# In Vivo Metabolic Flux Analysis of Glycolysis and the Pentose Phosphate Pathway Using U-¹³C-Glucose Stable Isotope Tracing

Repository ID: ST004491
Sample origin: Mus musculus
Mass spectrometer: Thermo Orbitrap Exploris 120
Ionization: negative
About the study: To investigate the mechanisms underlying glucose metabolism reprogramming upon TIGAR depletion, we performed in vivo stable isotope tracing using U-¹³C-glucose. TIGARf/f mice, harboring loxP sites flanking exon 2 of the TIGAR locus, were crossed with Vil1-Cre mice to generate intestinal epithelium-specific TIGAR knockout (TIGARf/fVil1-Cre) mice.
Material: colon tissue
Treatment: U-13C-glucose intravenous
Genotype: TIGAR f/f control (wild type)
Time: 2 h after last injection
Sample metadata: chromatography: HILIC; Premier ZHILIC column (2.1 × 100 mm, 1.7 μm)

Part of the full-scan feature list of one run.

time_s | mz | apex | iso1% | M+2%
429 | 276.8205 | 4.6e5 | - | -
430 | 240.8707 | 6.6e5 | - | -
430 | 134.0472 | 3.3e5 | - | -
430 | 340.7960 | 7.0e5 | - | -
430 | 334.7976 | 3.9e5 | - | -
430 | 339.7963 | 3.3e5 | - | -
431 | 136.8917 | 1.1e6 | - | -
431 | 238.8701 | 4.8e5 | - | -
431 | 237.8712 | 4.5e5 | - | -
431 | 159.9392 | 2.9e5 | - | -
431 | 242.8727 | 2.7e5 | - | -
431 | 199.8510 | 1.0e6 | - | -
431 | 338.7953 | 5.5e5 | - | -
431 | 337.7964 | 4.6e5 | - | -
431 | 336.7957 | 2.7e5 | - | -
431 | 292.8367 | 4.6e5 | - | -
432 | 236.8705 | 2.8e5 | - | -
432 | 168.9894 | 6.8e5 | - | -
432 | 369.9249 | 3.2e5 | 10 | -
433 | 135.8948 | 4.4e5 | 7 | -
433 | 296.8293 | 3.2e5 | - | -
433 | 295.8311 | 1.2e6 | - | -
433 | 201.0255 | 7.5e5 | - | -
434 | 112.0517 | 9.0e5 | - | -
434 | 114.9341 | 7.7e5 | - | -
434 | 236.9712 | 1.7e6 | - | -
434 | 218.9422 | 2.6e5 | - | -
434 | 136.8917 | 1.1e6 | - | -
436 | 168.9893 | 6.4e5 | - | -
437 | 145.0983 | 4.6e5 | - | -
437 | 190.9860 | 3.0e5 | - | -
437 | 238.9688 | 3.0e5 | - | -
438 | 118.9269 | 4.5e5 | - | -
438 | 145.0983 | 5.8e5 | - | -
438 | 192.9114 | 4.7e5 | - | -
439 | 89.0244 | 6.2e5 | - | -
439 | 168.9894 | 7.0e5 | - | -
439 | 117.9287 | 1.9e6 | - | -
439 | 136.8917 | 1.1e6 | - | -
439 | 114.9341 | 8.1e5 | - | -
439 | 176.8952 | 4.1e5 | - | -
440 | 141.0169 | 4.1e5 | - | -
440 | 145.0982 | 6.1e5 | - | -
441 | 322.0581 | 2.9e5 | - | -
441 | 117.9287 | 1.8e6 | - | -
441 | 89.0244 | 5.7e5 | - | -
441 | 201.0255 | 7.1e5 | - | -
443 | 168.9893 | 7.1e5 | - | -
443 | 114.9341 | 8.0e5 | - | -
443 | 168.9894 | 7.2e5 | - | -
444 | 117.9287 | 1.8e6 | - | -
444 | 141.0169 | 4.7e5 | - | -
444 | 134.0472 | 3.3e5 | - | -
445 | 89.0244 | 6.2e5 | - | -
445 | 159.9392 | 2.7e5 | - | -
446 | 89.0244 | 5.8e5 | - | -
447 | 99.9257 | 4.1e5 | - | -
447 | 98.9490 | 2.5e5 | - | -
447 | 118.9269 | 4.7e5 | - | -
447 | 168.9894 | 7.2e5 | - | -
449 | 89.0244 | 6.0e5 | - | -
449 | 215.8595 | 2.5e5 | - | -
449 | 236.9712 | 1.7e6 | - | -
449 | 118.9269 | 4.4e5 | - | -
450 | 114.9493 | 3.1e5 | - | -
450 | 176.8952 | 3.0e5 | - | -
450 | 117.9287 | 1.7e6 | - | -
451 | 136.8917 | 9.5e5 | - | -
451 | 333.7924 | 4.4e5 | - | -
451 | 159.9392 | 2.5e5 | - | -
452 | 114.9341 | 8.2e5 | - | -
452 | 118.9269 | 4.2e5 | - | -
453 | 117.9287 | 1.7e6 | - | -
453 | 134.0472 | 3.4e5 | - | -
454 | 136.8917 | 1.0e6 | - | -
454 | 112.0517 | 8.3e5 | - | -
454 | 236.9712 | 1.5e6 | - | -
454 | 159.9392 | 2.5e5 | - | -
455 | 168.9893 | 7.5e5 | - | -
455 | 192.9113 | 2.9e5 | - | -
455 | 332.7947 | 2.6e5 | - | -
456 | 118.9269 | 4.6e5 | - | -
457 | 89.0244 | 5.8e5 | - | -
457 | 159.9392 | 2.7e5 | - | -
457 | 117.9287 | 1.7e6 | - | -
458 | 201.0255 | 7.9e5 | - | -
459 | 117.9288 | 1.6e6 | - | -
460 | 199.8510 | 8.9e5 | - | -
461 | 134.0472 | 2.9e5 | 10 | -
461 | 135.8948 | 3.6e5 | - | -
461 | 78.9590 | 2.7e5 | - | -
462 | 136.8917 | 9.1e5 | - | -
463 | 135.8948 | 3.5e5 | - | -
464 | 98.9490 | 2.5e5 | - | -
464 | 136.8917 | 9.8e5 | - | -
465 | 159.9392 | 2.5e5 | - | -
465 | 168.9893 | 7.8e5 | - | -
465 | 89.0244 | 5.9e5 | - | -
465 | 78.9590 | 2.8e5 | - | -
466 | 117.9287 | 1.6e6 | - | -
466 | 159.9392 | 2.6e5 | - | -
468 | 199.8510 | 8.5e5 | - | -
468 | 89.0244 | 5.5e5 | - | -
468 | 118.9269 | 4.5e5 | - | -
469 | 136.8917 | 9.6e5 | - | -
469 | 192.9114 | 2.9e5 | - | -
469 | 236.9712 | 1.5e6 | - | -
469 | 114.9341 | 8.0e5 | - | -
469 | 135.8948 | 3.6e5 | 9 | -
470 | 99.9257 | 3.9e5 | - | -
470 | 78.9590 | 3.5e5 | - | -
471 | 578.9008 | 3.9e5 | - | -
471 | 89.0244 | 5.0e5 | - | -
471 | 216.8582 | 2.8e5 | - | -
471 | 134.0472 | 2.8e5 | - | -
472 | 201.0255 | 9.9e5 | - | -
472 | 117.9287 | 1.6e6 | - | -
472 | 89.0244 | 5.2e5 | - | -
473 | 114.9493 | 3.4e5 | - | -
474 | 89.0244 | 5.5e5 | - | -
475 | 117.9287 | 1.6e6 | - | -
475 | 136.8917 | 9.0e5 | - | -
475 | 134.0472 | 2.9e5 | - | -
475 | 159.9392 | 2.5e5 | - | -
476 | 201.0255 | 9.2e5 | - | -
476 | 118.9269 | 3.9e5 | - | -
476 | 89.0244 | 5.3e5 | - | -
476 | 99.9257 | 3.6e5 | - | -
476 | 117.9287 | 1.7e6 | - | -
479 | 78.9590 | 2.7e5 | - | -
479 | 89.0244 | 4.7e5 | - | -
480 | 117.9287 | 1.6e6 | - | -
480 | 114.9493 | 3.0e5 | - | -
482 | 89.0244 | 5.7e5 | - | -
483 | 99.9257 | 3.7e5 | - | -
484 | 159.9392 | 2.5e5 | - | -
485 | 199.8510 | 6.4e5 | - | -
485 | 98.9490 | 2.8e5 | - | -
485 | 168.9893 | 8.1e5 | - | -
485 | 118.9269 | 4.5e5 | - | -
486 | 112.0517 | 7.5e5 | - | -
489 | 112.0516 | 7.8e5 | - | -
489 | 136.8917 | 9.8e5 | - | -
489 | 118.9269 | 4.2e5 | - | -
490 | 89.0244 | 5.1e5 | - | -
490 | 98.9490 | 2.8e5 | - | -
491 | 117.9287 | 1.6e6 | - | -
492 | 168.9893 | 7.7e5 | - | -
492 | 136.8917 | 9.4e5 | - | -
492 | 98.9490 | 2.8e5 | - | -
492 | 114.9341 | 8.2e5 | - | -
493 | 117.9287 | 1.7e6 | - | -
493 | 89.0244 | 4.9e5 | - | -
493 | 176.8952 | 2.6e5 | - | -
494 | 168.9893 | 8.1e5 | - | -
494 | 112.0517 | 7.5e5 | - | -
494 | 135.8948 | 3.8e5 | 7 | -
495 | 99.9257 | 3.7e5 | - | -
496 | 236.9712 | 1.1e6 | - | -
496 | 118.9269 | 4.5e5 | - | -
499 | 136.8917 | 8.9e5 | - | -
499 | 233.8671 | 4.6e5 | - | -
499 | 89.0244 | 4.5e5 | - | -
499 | 118.9269 | 3.9e5 | - | -
500 | 136.8917 | 8.5e5 | - | -
500 | 191.9838 | 4.0e5 | - | -
501 | 168.9894 | 8.4e5 | - | -
501 | 112.0517 | 7.5e5 | - | -
501 | 118.9269 | 4.1e5 | - | -
501 | 117.9288 | 1.5e6 | - | -
501 | 141.0169 | 4.5e5 | - | -
502 | 99.9257 | 3.4e5 | - | -
502 | 98.9490 | 3.2e5 | - | -
503 | 168.9893 | 8.0e5 | - | -
503 | 199.8510 | 5.5e5 | - | -
504 | 168.9893 | 7.5e5 | - | -
505 | 117.9287 | 1.7e6 | - | -
505 | 114.9341 | 7.7e5 | - | -
505 | 89.0244 | 4.6e5 | - | -
505 | 114.9493 | 2.7e5 | - | -
505 | 112.0517 | 8.0e5 | - | -
505 | 134.0472 | 2.6e5 | - | -
506 | 168.9893 | 8.9e5 | - | -
507 | 236.9712 | 9.3e5 | - | -
508 | 271.9404 | 4.2e5 | - | -
509 | 135.8948 | 3.5e5 | - | -
509 | 191.9838 | 3.4e5 | - | -
509 | 232.8694 | 2.5e5 | - | -
509 | 89.0244 | 3.8e5 | - | -
509 | 168.9894 | 8.4e5 | - | -
510 | 234.9758 | 2.1e6 | - | -
511 | 89.0244 | 4.1e5 | - | -
511 | 114.9341 | 7.4e5 | - | -
512 | 168.9893 | 9.1e5 | - | -
513 | 201.0255 | 4.9e5 | - | -
513 | 217.8539 | 2.2e6 | - | -
513 | 159.9392 | 2.6e5 | 10 | -
514 | 141.0169 | 3.9e5 | - | -
514 | 89.0244 | 3.9e5 | - | -
514 | 112.0517 | 7.3e5 | - | -
